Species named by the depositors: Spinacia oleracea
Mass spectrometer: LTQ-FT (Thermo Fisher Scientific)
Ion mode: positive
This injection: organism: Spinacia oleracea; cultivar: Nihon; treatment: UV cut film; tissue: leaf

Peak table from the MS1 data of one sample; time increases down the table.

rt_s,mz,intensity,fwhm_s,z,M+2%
1994,502.586,1.1e4,59,-,-
1994,425.267,1.1e4,13,-,-
1994,460.706,1.0e4,28,-,-
1994,659.272,8.3e3,7,-,-
1994,368.566,7.6e3,36,-,-
1996,394.891,1.1e4,13,-,-
1997,469.354,2.8e4,458,1,-
1997,614.260,2.1e4,50,-,-
1999,552.832,1.4e4,15,-,-
1999,460.699,1.1e4,16,-,-
1999,921.374,1.1e4,17,-,-
2001,552.840,1.5e4,15,-,-
2001,810.889,1.4e4,920,-,-
2003,745.274,8.4e3,7,-,-
2005,308.001,1.3e4,18,-,-
2005,394.893,1.1e4,30,-,-
2005,368.567,8.1e3,30,-,-
2007,552.856,9.7e3,38,-,-
2007,425.268,8.7e3,15,-,-
2007,378.030,8.1e3,26,-,-
2007,681.146,7.4e3,9,-,-
2008,697.141,1.6e4,11,1,-
2008,552.824,7.4e3,13,-,-
2016,691.081,1.6e4,11,-,-
2016,552.869,1.4e4,24,-,-
2016,502.607,1.1e4,45,-,-
2016,425.283,1.0e4,17,-,-
2018,691.065,1.9e4,24,-,-
2018,614.278,1.7e4,15,-,-
2018,789.784,1.5e4,13,-,-
2018,425.271,1.1e4,17,-,-
2018,460.711,1.0e4,21,-,-
2018,921.405,1.0e4,13,-,-
2018,502.593,9.6e3,19,-,-
2018,325.238,8.9e3,8,-,-
2020,1257.620,2.0e4,10,1,-
2020,671.326,1.9e4,12,1,-
2020,631.334,1.6e4,10,1,-
2020,614.299,1.6e4,15,-,-
2020,1134.587,1.5e4,8,2,-
2020,309.998,1.3e4,17,-,-
2020,308.001,1.2e4,21,-,-
2020,687.300,1.2e4,12,-,-
2020,1315.714,1.0e4,8,-,-
2025,236.184,2.6e4,12,-,-
2025,502.600,1.1e4,15,-,-
2025,541.616,9.0e3,32,-,-
2027,541.282,2.9e4,129,-,-
2027,651.135,1.4e4,12,-,-
2029,614.262,1.6e4,19,-,-
2029,552.840,1.3e4,21,-,-
2029,789.754,1.3e4,8,-,-
2031,691.071,1.9e4,21,-,-
2031,614.289,1.8e4,19,-,-
2031,789.793,1.5e4,27,-,-
2031,460.717,1.1e4,17,-,-
2031,921.420,1.1e4,17,-,-
2031,394.902,1.0e4,27,-,-
2033,425.278,9.3e3,38,-,-
2033,425.286,8.6e3,23,-,-
2033,745.623,8.0e3,17,-,-
2035,552.861,1.5e4,30,-,-
2037,350.117,2.7e4,49,-,-
2039,308.001,1.4e4,17,-,-
2039,425.281,8.5e3,13,-,-
2041,614.317,1.0e4,9,-,-
2041,1105.726,7.6e3,15,-,-
2042,309.998,1.2e4,15,-,-
2042,856.456,1.0e4,9,-,-
2044,821.418,1.9e4,9,1,-
2044,691.063,1.7e4,82,-,-
2044,614.277,1.7e4,27,-,-
2044,812.420,1.2e4,101,-,-
2044,552.852,1.2e4,8,-,-
2044,470.357,8.0e3,23,-,-
2046,236.184,2.5e4,23,-,-
2046,460.718,8.7e3,17,-,-
2050,614.255,1.2e4,13,-,-
2050,691.040,1.1e4,19,-,-
2050,318.301,9.8e3,8,-,-
2050,552.841,9.2e3,15,-,-
2050,552.834,8.7e3,17,-,-
2052,361.092,2.6e4,10,1,-
2054,394.903,1.0e4,32,-,-
2056,309.998,1.5e4,17,-,-
2056,394.895,1.1e4,15,-,-
2056,1105.673,1.0e4,21,-,-
2056,502.591,1.0e4,14,-,-
2056,921.402,1.0e4,19,-,-
2058,913.480,2.0e4,10,1,-
2058,599.411,1.4e4,52,1,-
2058,460.711,7.5e3,19,-,-
2060,1276.423,1.3e4,10,-,-
2060,795.417,1.0e4,10,-,-
2062,1288.923,8.5e3,13,2,-
2062,1021.743,7.7e3,8,-,-
2064,448.247,1.9e4,10,-,-
2064,552.864,1.5e4,13,-,-
2064,781.439,1.3e4,12,-,-
2064,1021.942,1.2e4,8,-,-
